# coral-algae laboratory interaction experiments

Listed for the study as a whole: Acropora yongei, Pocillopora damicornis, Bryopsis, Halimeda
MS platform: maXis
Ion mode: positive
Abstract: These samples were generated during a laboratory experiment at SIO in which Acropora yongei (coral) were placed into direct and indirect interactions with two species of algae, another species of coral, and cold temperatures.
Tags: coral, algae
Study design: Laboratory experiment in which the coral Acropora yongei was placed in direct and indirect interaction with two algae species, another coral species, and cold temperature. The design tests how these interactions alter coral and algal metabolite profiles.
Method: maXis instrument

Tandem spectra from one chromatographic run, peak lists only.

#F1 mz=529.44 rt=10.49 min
mass/charge	intensity
529.42	999
499.37	401
527.45	401
256.03	347
403.34	329
376.22	323
382.83	317
121.10	293
133.07	293
385.23	293
494.26	293
306.26	275
329.12	275
383.30	269
473.40	269
487.38	269
226.95	263
123.13	251
419.39	251
162.94	245
355.10	245
481.52	245
95.08	227
463.30	221
211.12	215
221.97	215
235.14	215
486.05	215
527.83	215
140.96	209
191.03	209
262.89	209
526.46	209
484.36	197
527.29	197
529.29	197

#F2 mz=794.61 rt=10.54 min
mass/charge	intensity
184.07	999
794.64	366
526.86	253
128.67	249
794.84	239
410.30	230
686.70	230
226.98	220
792.63	220
158.97	211
283.01	197
480.59	192
102.58	188
154.16	188
294.94	188
335.23	188
501.48	183
639.52	178
561.22	174
583.78	174
612.51	169
564.79	164
794.85	164
747.87	160
200.95	155
507.16	155
549.79	155
684.79	155
727.42	155
750.39	155
226.95	150
480.89	150
553.12	150
623.82	150
623.28	145
679.50	145

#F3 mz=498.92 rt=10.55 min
mass/charge	intensity
158.96	999
226.96	809
496.57	293
226.99	250
159.96	149
251.13	149
85.40	141
266.10	141
435.26	128
227.97	125
107.50	122
228.97	122
255.06	122
91.00	119
165.18	119
330.89	119
445.29	119
156.14	117
497.33	114
90.98	111
139.07	111
322.87	111
270.97	109
345.22	109
345.13	106
91.35	103
152.13	100
172.11	100
495.56	100
496.86	100
75.10	98
300.90	98
322.90	98
478.38	95
496.54	95
400.87	92

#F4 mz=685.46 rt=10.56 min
mass/charge	intensity
685.43	999
683.61	622
226.96	431
682.59	323
683.45	257
136.13	249
316.15	240
420.87	224
298.91	216
90.98	207
355.33	207
537.37	207
210.19	203
480.53	203
685.26	203
366.91	199
570.47	191
617.41	187
230.94	182
683.68	182
349.16	178
472.39	178
480.83	174
505.86	174
348.62	170
503.81	170
339.25	166
489.92	166
361.26	162
481.21	162
646.48	162
685.56	162
270.97	158
285.29	158
399.29	158
515.43	158

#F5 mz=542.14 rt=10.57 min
mass/charge	intensity
542.12	999
542.35	589
136.01	403
265.99	403
510.34	395
526.53	388
226.94	373
503.99	373
358.63	358
380.43	358
392.05	358
542.23	343
354.13	335
402.76	335
324.87	328
398.42	328
217.16	321
239.07	321
296.33	321
368.81	321
540.36	313
204.06	298
333.62	298
539.45	298
387.28	291
538.68	291
542.28	291
405.19	283
135.01	276
343.08	276
282.32	268
293.12	268
538.62	268
107.97	261
319.99	261
516.16	261

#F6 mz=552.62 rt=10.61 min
mass/charge	intensity
550.64	999
254.29	957
283.32	509
282.31	452
464.52	429
492.53	410
552.45	386
552.63	358
552.35	353
185.47	254
226.26	254
247.13	254
349.13	254
367.46	254
492.57	250
198.08	245
226.95	245
231.92	245
481.32	236
466.53	231
216.93	226
314.23	226
482.26	221
158.97	212
536.32	212
493.59	203
179.10	198
313.19	198
273.23	193
282.36	189
324.89	184
396.82	184
436.47	184
518.35	184
550.69	184
255.29	179

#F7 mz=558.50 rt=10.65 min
mass/charge	intensity
558.48	999
330.89	332
308.91	195
554.89	150
312.88	145
240.92	129
226.94	110
209.08	107
226.96	102
309.90	102
556.49	94
532.35	92
558.37	92
285.07	90
298.91	88
358.16	88
390.86	86
174.99	84
216.91	84
302.22	84
463.30	84
331.89	82
542.29	82
272.92	80
147.04	78
324.84	78
158.97	76
244.93	76
330.92	76
219.11	74
398.89	74
497.42	72
141.41	68
255.32	68
433.21	68
457.30	66

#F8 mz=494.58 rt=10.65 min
mass/charge	intensity
494.57	999
492.55	387
226.96	132
252.41	110
158.77	91
400.24	88
135.00	85
331.90	85
442.81	81
85.84	79
449.27	79
130.00	78
249.08	78
270.32	76
381.15	76
485.47	76
491.32	76
90.98	74
137.14	71
460.44	71
422.23	68
172.11	66
243.28	66
285.05	66
277.01	63
158.96	61
221.12	61
385.17	61
443.06	61
494.29	57
242.93	56
360.86	56
443.96	56
494.64	56
378.20	52

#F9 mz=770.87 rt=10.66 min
mass/charge	intensity
184.07	999
362.93	893
226.95	787
158.97	628
294.93	605
430.91	560
768.60	492
709.50	431
227.96	401
185.07	386
630.24	379
709.56	371
431.94	363
483.21	340
598.78	340
362.59	333
409.14	333
770.67	325
206.93	318
287.22	318
361.23	318
498.89	318
525.29	318
654.49	318
142.12	310
527.84	310
567.86	310
216.93	303
767.63	303
443.35	288
557.25	288
647.76	288
278.19	280
309.14	280
366.87	280
379.19	280

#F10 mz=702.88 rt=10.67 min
mass/charge	intensity
226.95	999
362.92	355
700.64	116
227.97	104
431.34	99
220.36	94
551.30	94
162.66	90
158.97	84
183.10	84
357.14	82
568.76	82
219.05	80
430.91	80
497.78	80
523.75	79
633.49	79
589.09	77
226.99	75
294.95	75
295.90	73
308.91	73
407.84	72
571.51	70
644.79	70
699.52	70
263.13	68
640.54	68
437.17	67
431.07	65
438.64	65
502.82	65
629.07	65
700.60	63
253.09	61
438.86	61

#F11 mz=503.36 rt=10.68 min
mass/charge	intensity
503.34	999
181.82	314
457.25	283
503.27	239
158.97	225
403.18	221
266.29	208
485.34	208
501.50	199
321.88	195
419.11	195
293.25	190
366.19	190
409.26	190
420.86	190
501.22	190
501.30	190
300.89	186
270.32	181
501.44	181
157.02	177
322.86	177
447.27	177
471.33	177
163.15	172
251.14	172
426.18	172
487.24	172
301.21	168
276.24	164
312.88	164
279.21	159
503.54	159
345.17	155
369.15	150
372.14	150

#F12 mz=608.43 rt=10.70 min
mass/charge	intensity
226.95	999
606.65	523
129.98	517
255.23	517
605.36	394
265.96	367
576.41	360
156.36	347
305.25	333
362.92	333
200.97	320
283.26	320
312.89	320
223.09	313
590.60	313
608.26	306
605.40	299
608.42	299
264.12	292
605.54	285
606.39	279
592.62	272
158.96	265
469.30	258
216.92	251
503.40	251
592.66	251
349.20	245
391.13	245
128.11	231
233.08	231
606.33	231
417.89	224
421.34	224
140.14	217
336.93	217

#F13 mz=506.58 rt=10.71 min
mass/charge	intensity
506.56	999
503.34	331
129.99	296
371.16	256
504.43	243
217.11	230
472.04	230
232.92	225
443.30	221
301.21	212
69.62	208
236.99	208
193.65	199
391.85	195
506.36	195
461.20	190
221.07	186
372.16	186
487.49	181
363.18	177
240.28	172
249.19	172
437.23	172
504.55	172
492.43	168
504.51	168
223.10	164
380.84	164
477.51	164
107.97	159
233.09	159
349.21	159
415.34	159
447.29	159
256.29	155
367.21	155

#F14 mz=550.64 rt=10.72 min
mass/charge	intensity
550.62	999
282.32	985
254.28	980
268.31	645
464.51	387
313.19	344
492.54	315
312.86	311
481.27	277
296.33	253
420.79	253
465.52	239
162.94	234
255.27	234
548.72	234
190.05	229
550.70	225
158.96	220
437.51	220
193.09	215
492.61	210
548.65	210
548.58	205
126.10	201
283.32	201
297.34	201
270.32	186
431.37	186
466.57	186
493.57	186
134.34	182
251.17	182
265.96	182
513.78	182
254.33	177
255.30	177

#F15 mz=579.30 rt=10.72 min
mass/charge	intensity
282.31	999
254.29	971
315.06	943
521.23	842
256.26	712
492.55	647
308.92	638
525.25	620
523.20	583
317.05	546
226.31	537
331.89	518
579.41	518
352.89	500
318.07	481
376.89	481
577.46	481
248.96	462
335.06	462
255.27	453
576.90	453
337.22	444
116.82	435
579.47	435
86.22	426
372.88	426
381.85	426
510.33	426
257.27	416
393.48	416
577.42	416
95.04	407
240.94	407
321.28	407
334.08	407
343.07	407

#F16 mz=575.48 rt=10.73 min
mass/charge	intensity
575.39	999
333.07	651
315.06	592
317.06	579
573.42	565
529.43	480
476.01	460
487.38	453
573.43	434
573.52	434
158.96	408
459.38	408
75.72	394
487.42	388
300.89	381
313.29	342
303.16	329
158.98	322
240.94	315
524.21	315
474.37	309
575.34	309
137.13	302
521.22	302
557.56	296
461.36	289
514.59	289
572.50	289
575.45	289
485.38	283
319.27	276
523.26	276
473.36	270
523.24	270
575.54	270
217.12	263

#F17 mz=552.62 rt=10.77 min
mass/charge	intensity
550.63	999
254.29	911
282.32	906
464.51	645
492.55	623
493.55	349
313.18	274
268.30	270
283.99	261
428.26	248
283.32	239
241.01	230
521.56	230
274.37	221
212.23	212
296.24	212
76.27	208
552.60	208
284.30	203
216.91	199
549.37	199
465.51	195
552.31	195
255.30	190
296.32	186
483.28	186
251.36	181
217.12	177
465.55	177
219.10	172
220.11	172
316.44	172
520.59	172
269.31	168
552.51	168
78.10	164

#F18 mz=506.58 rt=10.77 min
mass/charge	intensity
506.57	999
284.30	247
504.35	240
277.11	211
117.05	193
372.17	193
188.03	185
464.47	182
302.89	174
491.32	174
449.82	167
131.01	164
399.81	164
459.36	164
138.13	160
277.14	160
371.17	160
304.16	156
312.89	156
391.26	156
469.05	156
437.18	149
197.97	145
504.29	145
158.96	142
242.29	142
335.14	138
503.34	138
306.90	134
321.22	134
433.37	134
130.00	131
151.12	131
204.11	131
342.83	131
384.83	131

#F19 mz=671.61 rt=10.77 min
mass/charge	intensity
265.96	999
226.95	983
671.52	732
527.46	629
668.65	566
555.52	535
668.59	440
671.59	409
585.31	401
227.97	393
515.45	393
669.42	393
460.35	385
283.25	370
527.49	370
98.92	346
56.85	338
272.26	338
491.82	330
516.46	330
667.86	330
158.96	315
517.43	315
524.84	307
528.47	307
633.53	307
668.38	307
528.59	299
668.82	299
668.86	299
669.36	299
313.91	283
355.05	283
401.93	283
488.36	283
669.63	283

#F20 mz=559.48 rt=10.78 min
mass/charge	intensity
557.44	999
559.54	898
559.39	706
559.46	678
380.86	642
309.91	623
308.90	513
356.13	513
330.88	504
559.13	477
424.23	467
415.23	458
357.17	440
380.37	412
531.87	412
240.92	394
429.85	394
404.80	385
435.82	376
158.97	367
216.92	367
376.88	367
308.94	357
312.87	357
385.29	357
386.28	357
394.31	357
280.92	348
515.32	348
291.28	330
399.90	330
363.29	312
389.26	312
402.80	312
557.39	312
67.47	302

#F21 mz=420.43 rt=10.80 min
mass/charge	intensity
420.41	999
244.90	592
304.31	564
418.26	546
333.20	500
417.23	481
420.49	462
78.96	453
144.25	444
321.16	435
212.86	426
179.10	416
196.17	416
407.46	416
403.41	407
222.92	398
352.22	398
402.31	398
240.92	389
376.41	379
50.75	351
221.07	351
252.27	351
323.34	351
203.04	333
206.19	333
318.32	314
323.23	314
418.40	305
216.93	296
305.33	287
323.13	287
420.28	287
123.10	278
361.27	278
402.42	278

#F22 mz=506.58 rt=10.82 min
mass/charge	intensity
506.57	999
504.87	270
226.96	237
288.62	237
506.43	212
130.17	200
158.97	200
322.99	200
373.15	200
381.41	200
133.10	191
398.86	191
243.30	187
249.18	187
370.14	187
488.90	187
164.11	183
210.08	183
293.21	179
98.10	175
380.85	171
469.34	171
490.84	171
504.99	171
322.86	166
446.39	166
242.28	162
503.34	158
371.21	154
279.13	150
301.21	150
436.25	146
503.55	146
388.68	142
470.84	137
487.39	137

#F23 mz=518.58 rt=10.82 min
mass/charge	intensity
518.57	999
518.47	420
270.32	346
158.97	338
518.51	214
381.30	210
461.24	202
518.37	202
227.96	190
327.26	190
244.92	187
359.66	187
489.53	183
518.84	183
518.25	179
518.42	179
498.59	175
518.30	175
293.43	171
515.57	171
516.65	171
487.34	163
249.23	152
356.86	148
485.35	148
516.60	148
431.31	144
107.98	140
249.11	140
381.17	140
515.35	140
427.31	136
461.38	132
500.46	132
300.17	128
451.27	128

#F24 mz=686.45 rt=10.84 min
mass/charge	intensity
686.43	999
682.59	466
129.99	391
683.62	378
239.12	371
651.40	371
158.97	358
211.18	351
471.59	331
505.44	331
144.99	311
458.36	297
515.18	290
686.56	283
626.65	277
683.42	277
573.43	270
494.57	263
670.59	263
683.67	263
211.09	256
298.93	256
684.68	256
124.05	250
404.80	250
415.89	250
464.51	243
488.38	243
667.58	243
219.17	236
516.99	236
537.74	230
600.73	230
682.84	230
683.45	230
508.36	223

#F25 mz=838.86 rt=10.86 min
mass/charge	intensity
430.91	999
362.92	578
498.89	535
226.95	320
494.57	308
646.40	249
66.58	232
572.77	228
466.20	219
214.66	215
503.33	198
587.80	194
637.06	194
771.66	190
634.85	185
431.92	177
292.87	173
331.18	173
638.87	173
670.23	173
464.37	169
294.94	164
405.14	164
702.25	164
707.20	164
265.98	160
496.13	160
710.78	160
488.30	156
566.91	156
181.08	152
245.10	152
371.14	152
836.72	152
838.50	152
838.92	152

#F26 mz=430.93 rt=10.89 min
mass/charge	intensity
226.95	999
158.96	837
294.93	126
243.08	117
81.80	102
143.80	100
109.86	98
134.53	98
390.85	96
163.12	92
333.10	92
386.17	90
117.37	85
209.08	85
137.06	83
158.99	83
227.95	83
228.96	83
184.06	81
431.17	79
311.16	77
189.80	75
295.95	75
175.96	74
295.09	74
312.30	74
428.36	74
179.98	72
226.86	72
227.97	72
429.18	70
45.01	68
217.72	68
431.27	68
161.03	64
431.23	64

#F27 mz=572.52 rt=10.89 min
mass/charge	intensity
572.50	999
223.14	141
458.28	128
403.29	126
459.36	126
487.38	126
222.15	123
290.84	123
322.87	121
557.46	121
570.58	121
335.20	118
219.15	116
371.16	116
312.29	108
228.94	103
364.86	103
390.87	103
460.83	103
307.15	98
334.33	98
363.31	98
439.15	98
445.38	98
233.16	95
474.37	95
431.40	92
569.32	92
105.31	90
265.95	90
345.13	90
499.46	90
516.35	90
173.24	87
487.43	87
501.43	85

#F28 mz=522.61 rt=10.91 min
mass/charge	intensity
522.60	999
519.58	85
507.27	74
520.31	70
520.57	70
270.31	60
191.10	56
236.14	56
519.55	56
519.67	54
487.38	52
509.32	52
238.26	51
471.78	51
277.04	49
300.00	49
242.28	48
518.57	48
254.11	46
387.12	45
190.02	43
199.24	43
460.99	43
519.50	41
197.22	40
322.87	40
380.88	40
226.98	39
318.02	39
468.15	39
490.15	39
504.91	39
517.04	39
522.30	38
332.90	37
342.61	37

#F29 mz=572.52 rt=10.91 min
mass/charge	intensity
572.50	999
158.96	212
371.16	212
445.34	212
190.98	163
461.38	157
572.57	157
283.31	152
487.38	144
502.39	144
410.84	138
465.55	133
570.86	133
557.44	130
554.71	128
391.87	125
570.40	125
168.11	122
529.22	122
473.12	119
288.25	117
445.96	117
570.30	117
430.90	114
457.27	114
181.09	111
267.11	111
286.31	111
361.95	111
322.88	109
263.22	106
309.27	106
374.92	103
226.95	100
237.22	98
256.89	98

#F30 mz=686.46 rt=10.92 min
mass/charge	intensity
686.43	999
313.20	463
683.58	463
226.95	426
227.96	374
263.51	353
400.30	353
136.01	345
683.49	345
311.29	338
396.92	330
476.39	330
484.93	330
385.28	323
684.53	323
485.33	316
495.32	316
596.78	301
600.54	301
265.96	294
343.14	294
459.35	294
617.47	294
683.54	294
425.13	286
529.42	286
242.95	279
368.91	279
686.47	279
381.29	272
489.41	272
346.91	264
601.51	264
642.43	264
377.22	257
619.52	257

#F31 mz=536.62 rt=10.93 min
mass/charge	intensity
536.61	999
226.95	207
256.26	191
129.99	169
407.34	139
518.56	136
262.79	134
490.80	132
446.42	121
403.32	110
330.89	108
399.82	108
473.37	108
534.40	108
225.09	99
431.35	99
271.32	97
315.20	97
442.81	97
270.32	95
283.28	95
441.30	95
240.92	90
425.23	90
501.39	90
261.18	88
496.26	88
536.33	88
123.04	86
241.19	84
432.36	84
534.57	84
536.80	84
107.96	81
244.91	81
266.29	81

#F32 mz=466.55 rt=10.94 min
mass/charge	intensity
466.53	999
316.72	305
98.98	299
129.98	294
124.08	278
265.96	278
314.00	272
464.02	267
374.90	246
123.94	235
251.13	224
270.31	224
248.35	219
463.31	208
172.17	198
244.88	198
172.11	192
332.16	192
430.88	187
464.28	187
228.21	182
61.01	166
301.21	155
378.29	155
384.84	155
437.89	144
464.41	144
264.08	128
347.07	128
434.66	128
381.99	118
351.95	107
466.32	107
466.39	107
380.61	96
180.46	85

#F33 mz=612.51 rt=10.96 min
mass/charge	intensity
385.27	999
158.96	227
609.36	225
355.08	171
386.27	171
387.27	171
510.29	163
609.46	149
194.12	146
592.63	146
251.23	143
340.82	143
256.23	138
612.58	132
181.16	123
259.18	123
434.87	121
495.55	118
612.48	118
515.50	115
270.97	112
610.66	112
612.38	112
363.29	107
541.41	107
547.49	107
217.12	104
250.22	104
459.35	104
545.39	104
570.80	104
576.37	104
612.29	104
223.09	101
377.05	101
382.90	101

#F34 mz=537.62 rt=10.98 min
mass/charge	intensity
265.96	999
537.57	846
537.62	770
129.99	515
226.95	503
534.48	452
437.41	382
138.07	350
534.65	331
471.37	318
208.11	312
537.33	305
537.52	305
365.15	293
146.10	280
467.33	280
284.31	274
441.36	274
488.76	267
266.95	261
158.97	254
309.12	254
333.13	254
213.05	248
456.83	248
286.31	242
197.97	235
256.27	235
245.23	229
205.92	223
447.87	216
492.52	216
516.48	216
537.39	216
535.13	210

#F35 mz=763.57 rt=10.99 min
mass/charge	intensity
763.55	999
763.76	633
494.56	556
402.25	528
495.56	478
385.27	387
286.97	380
401.27	380
714.42	373
386.29	359
417.35	345
495.59	338
266.25	317
419.36	317
497.60	317
760.85	317
466.81	310
447.34	302
624.82	302
243.93	295
270.98	295
763.44	295
228.19	289
368.33	289
714.38	289
226.95	281
632.54	281
158.97	274
185.08	274
357.25	274
633.42	274
759.52	274
604.79	267
760.61	267
761.54	267
761.71	267

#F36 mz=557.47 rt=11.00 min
mass/charge	intensity
557.45	999
216.91	118
554.38	111
216.93	97
308.91	87
313.89	87
255.30	83
379.28	83
398.88	79
315.17	73
323.13	73
122.10	69
494.56	67
240.91	65
390.02	64
158.96	62
380.20	59
348.94	58
539.44	58
470.38	57
554.88	57
149.07	55
226.95	55
230.94	55
236.98	55
243.58	55
524.59	55
557.68	54
244.90	53
468.87	53
554.84	53
256.28	52
307.16	52
227.27	50
278.21	50
511.27	49

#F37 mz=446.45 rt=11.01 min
mass/charge	intensity
446.43	999
332.33	569
183.11	560
226.95	512
222.91	495
96.04	447
176.14	439
332.40	414
334.35	398
117.08	382
446.37	374
194.17	366
359.02	366
332.36	357
280.31	341
163.15	333
224.10	333
446.28	333
136.10	325
212.16	325
243.94	325
333.25	325
424.23	325
178.15	317
353.23	300
399.21	300
425.30	300
93.07	292
159.98	292
196.18	292
347.61	292
107.09	276
293.02	276
443.33	276
259.03	268
333.36	252

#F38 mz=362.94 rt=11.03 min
mass/charge	intensity
158.96	999
179.15	603
226.95	449
363.24	414
363.29	414
123.10	378
211.09	319
240.28	301
122.97	290
151.15	290
158.99	272
90.98	260
158.80	254
205.08	236
66.42	230
123.08	230
174.09	230
303.28	230
123.04	219
145.09	213
300.89	207
361.16	207
135.11	201
177.13	201
345.14	195
116.85	189
161.02	189
222.92	177
242.64	165
361.19	142
361.26	142
362.94	136
159.96	118
180.15	106
109.20	100
159.78	100

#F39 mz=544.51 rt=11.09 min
mass/charge	intensity
544.50	999
159.08	785
403.33	742
135.00	728
181.12	714
223.12	714
207.13	642
496.05	628
248.94	614
257.13	614
544.44	599
190.98	571
394.23	571
114.46	557
541.82	557
309.34	542
390.23	542
542.29	514
542.56	514
338.85	500
339.15	500
441.23	500
255.09	485
448.01	485
177.90	471
501.02	442
321.14	428
527.45	428
477.46	414
542.36	414
544.31	414
206.45	400
226.95	385

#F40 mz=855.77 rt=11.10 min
mass/charge	intensity
855.74	999
494.55	560
855.90	360
226.96	317
179.95	311
90.98	305
379.90	299
475.38	299
485.25	299
242.96	292
818.50	286
534.85	280
624.83	280
683.07	280
586.88	274
444.97	262
447.90	262
785.63	262
599.50	250
158.96	244
654.76	244
757.77	244
228.95	238
472.49	238
453.20	231
466.84	231
579.54	231
852.83	231
139.12	225
495.58	225
542.38	225
605.95	225
584.43	219
292.22	213
362.94	213
807.69	213
